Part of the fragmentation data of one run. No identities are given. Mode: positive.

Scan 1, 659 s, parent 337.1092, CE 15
mz | 69.0250 | 123.9937 | 130.0798 | 133.9670 | 196.1458 | 199.1109 | 213.1615 | 232.8250 | 252.9445 | 259.7591 | 271.7088 | 280.9149 | 302.3040 | 337.1080
intensity | 114 | 196 | 183 | 135 | 325 | 122 | 142 | 183 | 125 | 169 | 115 | 129 | 159 | 1000

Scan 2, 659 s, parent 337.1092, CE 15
mz | 122.0094 | 128.0852 | 164.8628 | 171.8503 | 175.9688 | 186.9001 | 208.8438 | 210.1343 | 221.0707 | 228.1463 | 244.1543 | 307.1400 | 319.2505 | 337.1074
intensity | 48 | 57 | 57 | 108 | 59 | 62 | 70 | 64 | 51 | 51 | 64 | 55 | 55 | 1000

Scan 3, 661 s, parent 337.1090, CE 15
mz | 66.9095 | 75.9279 | 83.1088 | 110.9587 | 215.2446 | 228.8908 | 261.1734 | 284.7523 | 296.3029 | 302.1058 | 305.2212 | 311.0053 | 316.3634 | 337.1102
intensity | 84 | 113 | 79 | 111 | 77 | 178 | 85 | 129 | 103 | 180 | 95 | 80 | 113 | 1000

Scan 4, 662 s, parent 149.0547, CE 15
mz | 97.9469 | 105.0266 | 109.0682 | 149.0516 | 149.0560
intensity | 122 | 1000 | 154 | 280 | 259

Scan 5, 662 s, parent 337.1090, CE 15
mz | 130.0586 | 143.0030 | 178.8528 | 185.1257 | 213.1030 | 223.1004 | 238.1337 | 247.9611 | 263.0163 | 267.1021 | 280.8328 | 301.1884 | 337.1064 | 337.1135
intensity | 165 | 117 | 70 | 145 | 86 | 215 | 82 | 82 | 90 | 74 | 106 | 74 | 1000 | 900

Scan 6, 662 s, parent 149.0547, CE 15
mz | 96.0616 | 105.0251 | 105.0293 | 106.0309 | 123.0898 | 149.0546 | 149.0587
intensity | 376 | 261 | 777 | 394 | 555 | 1000 | 415

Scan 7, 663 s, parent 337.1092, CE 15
mz | 83.0670 | 94.1146 | 140.8398 | 165.0656 | 172.9636 | 185.9767 | 197.0927 | 243.1736 | 282.9222 | 294.0741 | 296.2144 | 307.1360 | 318.0960 | 337.1064
intensity | 137 | 173 | 138 | 160 | 293 | 142 | 155 | 142 | 182 | 160 | 164 | 329 | 249 | 1000

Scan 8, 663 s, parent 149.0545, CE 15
mz | 77.0328 | 105.0283 | 107.0552 | 109.0695 | 126.0987 | 149.0546
intensity | 677 | 215 | 415 | 292 | 554 | 1000

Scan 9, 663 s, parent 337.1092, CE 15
mz | 104.9690 | 112.9824 | 123.0367 | 144.0515 | 199.1217 | 224.1460 | 227.1436 | 236.8207 | 238.0903 | 296.2898 | 300.1699 | 308.1365 | 318.8793 | 337.1066
intensity | 189 | 198 | 169 | 382 | 131 | 189 | 126 | 102 | 106 | 106 | 126 | 174 | 126 | 1000

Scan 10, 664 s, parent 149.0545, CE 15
mz | 105.0249
intensity | 1000

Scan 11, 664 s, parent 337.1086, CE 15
mz | 72.0489 | 80.0665 | 87.0989 | 112.9223 | 140.9599 | 195.2413 | 229.9191 | 237.7463 | 243.0549 | 268.1260 | 311.0169 | 311.9735 | 325.6610 | 337.1091
intensity | 145 | 447 | 149 | 168 | 201 | 149 | 149 | 145 | 247 | 145 | 159 | 224 | 163 | 1000

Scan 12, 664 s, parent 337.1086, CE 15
mz | 113.9879 | 117.0634 | 156.8874 | 178.0355 | 179.0524 | 196.8887 | 207.1191 | 218.8600 | 265.0984 | 274.3251 | 294.0576 | 296.2935 | 331.0213 | 337.1093
intensity | 247 | 161 | 258 | 183 | 495 | 194 | 226 | 333 | 215 | 215 | 204 | 172 | 441 | 1000

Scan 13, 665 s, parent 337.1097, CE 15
mz | 59.9262 | 60.0117 | 79.9903 | 109.0950 | 132.1384 | 189.9396 | 208.2381 | 224.9488 | 225.1656 | 237.1773 | 242.2794 | 293.0515 | 329.3748 | 337.1093
intensity | 594 | 669 | 872 | 506 | 620 | 468 | 443 | 392 | 797 | 443 | 430 | 468 | 771 | 1000

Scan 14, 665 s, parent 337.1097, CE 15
mz | 115.0475 | 142.0762 | 155.0820 | 185.1289 | 208.1649 | 216.1872 | 226.1539 | 239.0712 | 253.1688 | 290.9637 | 291.1690 | 298.3133 | 298.8498 | 337.1096
intensity | 105 | 110 | 87 | 169 | 134 | 227 | 134 | 116 | 134 | 198 | 128 | 128 | 174 | 1000

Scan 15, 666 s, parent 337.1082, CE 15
mz | 69.1012 | 111.9050 | 239.2910 | 240.8843 | 264.3112 | 270.8842 | 289.2326 | 296.2994 | 305.9419 | 311.2945 | 313.7376 | 313.9778 | 319.7544 | 337.1116
intensity | 281 | 336 | 233 | 329 | 281 | 260 | 233 | 400 | 253 | 240 | 247 | 589 | 377 | 1000

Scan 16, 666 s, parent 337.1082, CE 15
mz | 121.0333 | 160.0864 | 160.9349 | 192.1707 | 219.1397 | 226.8176 | 244.2169 | 253.1897 | 265.8709 | 272.3422 | 296.3008 | 299.1492 | 308.9474 | 314.3650
intensity | 539 | 635 | 500 | 596 | 423 | 577 | 711 | 500 | 500 | 385 | 404 | 442 | 539 | 1000

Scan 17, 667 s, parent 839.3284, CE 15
mz | 112.0409 | 149.9530 | 209.0204 | 243.8130 | 330.1081 | 343.3389 | 344.9730 | 411.2002 | 457.3805 | 494.1281 | 513.6832 | 546.9075 | 836.6687 | 839.3261
intensity | 21 | 14 | 16 | 28 | 19 | 18 | 20 | 15 | 21 | 14 | 26 | 17 | 19 | 1000

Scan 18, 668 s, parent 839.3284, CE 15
mz | 275.1638 | 359.0423 | 431.4453 | 584.0352 | 692.6629 | 709.6345 | 724.6118 | 737.5256 | 751.8660 | 767.3137 | 774.0680 | 800.6524 | 811.7556 | 839.3264
intensity | 8 | 9 | 9 | 9 | 15 | 13 | 17 | 18 | 16 | 12 | 11 | 9 | 11 | 1000

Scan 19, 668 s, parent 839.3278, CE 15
mz | 127.9165 | 159.1824 | 215.9657 | 485.8551 | 506.4451 | 555.7035 | 641.5583 | 672.2517 | 703.5083 | 808.2636 | 818.7758 | 823.3618 | 824.3569 | 839.3270
intensity | 14 | 12 | 18 | 13 | 9 | 21 | 11 | 14 | 9 | 10 | 10 | 16 | 10 | 1000

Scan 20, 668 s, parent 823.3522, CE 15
mz | 464.2784 | 486.0231 | 526.5475 | 628.1506 | 640.2658 | 679.2969 | 680.3016 | 726.2124 | 751.3261 | 752.3222 | 752.3363 | 772.7728 | 778.9465 | 823.3538
intensity | 12 | 17 | 26 | 12 | 21 | 53 | 19 | 17 | 161 | 33 | 27 | 13 | 14 | 1000

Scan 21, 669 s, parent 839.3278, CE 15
mz | 523.2614 | 553.7682 | 591.1917 | 660.4966 | 711.3155 | 714.7177 | 737.3547 | 763.5315 | 767.2980 | 782.3824 | 793.5065 | 807.4515 | 827.0349 | 839.3262
intensity | 9 | 9 | 9 | 6 | 6 | 6 | 6 | 10 | 9 | 7 | 7 | 8 | 9 | 1000

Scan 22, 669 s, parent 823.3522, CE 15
mz | 113.0534 | 585.1487 | 679.1528 | 679.2994 | 681.3022 | 707.3583 | 707.3947 | 711.2875 | 747.4180 | 751.3273 | 752.3342 | 753.3218 | 788.3024 | 823.3527
intensity | 28 | 13 | 10 | 68 | 10 | 14 | 11 | 29 | 12 | 198 | 46 | 21 | 20 | 1000

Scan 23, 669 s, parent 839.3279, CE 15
mz | 53.9986 | 91.0302 | 131.0247 | 375.0755 | 451.8040 | 459.2954 | 491.0928 | 598.7793 | 651.8239 | 672.8876 | 702.3135 | 734.3992 | 827.5252 | 839.3293
intensity | 9 | 9 | 10 | 9 | 9 | 8 | 9 | 10 | 9 | 9 | 12 | 8 | 11 | 1000

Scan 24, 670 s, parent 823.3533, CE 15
mz | 113.0539 | 459.0396 | 590.9662 | 629.8829 | 639.2598 | 679.3024 | 680.2933 | 711.2845 | 713.0818 | 751.3174 | 751.3347 | 752.3211 | 752.3341 | 823.3500
intensity | 42 | 13 | 13 | 10 | 14 | 58 | 11 | 30 | 10 | 46 | 77 | 27 | 30 | 1000

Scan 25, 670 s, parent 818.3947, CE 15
mz | 113.0536 | 173.0920 | 191.1037 | 287.1178 | 288.1631 | 291.1277 | 541.2229 | 653.2840 | 693.7748 | 729.3462 | 730.3478 | 783.3599 | 784.3480 | 818.3988
intensity | 838 | 636 | 220 | 122 | 176 | 122 | 146 | 136 | 193 | 260 | 196 | 312 | 222 | 1000

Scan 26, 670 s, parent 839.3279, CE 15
mz | 503.4245 | 513.5634 | 689.2090 | 692.9058 | 767.3098 | 768.2960 | 797.5705 | 801.2834 | 813.4738 | 839.3275
intensity | 8 | 7 | 7 | 6 | 17 | 6 | 12 | 6 | 5 | 1000

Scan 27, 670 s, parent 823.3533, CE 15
mz | 113.0535 | 297.0839 | 552.1057 | 603.1209 | 604.5738 | 639.2699 | 679.3005 | 679.6618 | 690.0833 | 712.2920 | 712.3524 | 751.3274 | 752.3306 | 823.3522
intensity | 22 | 7 | 9 | 6 | 8 | 17 | 31 | 7 | 7 | 7 | 6 | 173 | 49 | 1000

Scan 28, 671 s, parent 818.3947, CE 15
mz | 55.0097 | 113.0526 | 133.0623 | 173.0927 | 365.1746 | 487.3908 | 571.0127 | 581.2652 | 729.3412 | 730.3366 | 730.3519 | 782.0550 | 783.3533 | 818.4011
intensity | 401 | 759 | 216 | 322 | 309 | 247 | 302 | 222 | 241 | 361 | 264 | 228 | 918 | 1000

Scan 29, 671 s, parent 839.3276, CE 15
mz | 77.0061 | 123.1206 | 169.1260 | 273.0009 | 329.3937 | 331.0404 | 477.8419 | 534.3447 | 547.2833 | 616.6816 | 696.3832 | 751.4493 | 767.3121 | 839.3284
intensity | 11 | 13 | 10 | 11 | 13 | 14 | 10 | 11 | 11 | 14 | 14 | 21 | 11 | 1000

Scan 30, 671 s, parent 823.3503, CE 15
mz | 113.0518 | 292.1549 | 320.1513 | 679.3021 | 680.2994 | 715.2626 | 735.9483 | 751.3183 | 751.3334 | 752.3237 | 753.3417 | 753.9139 | 781.9263 | 823.3542
intensity | 17 | 19 | 14 | 30 | 21 | 17 | 25 | 44 | 113 | 62 | 30 | 12 | 14 | 1000

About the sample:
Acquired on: Waters SYNAPT G2-S
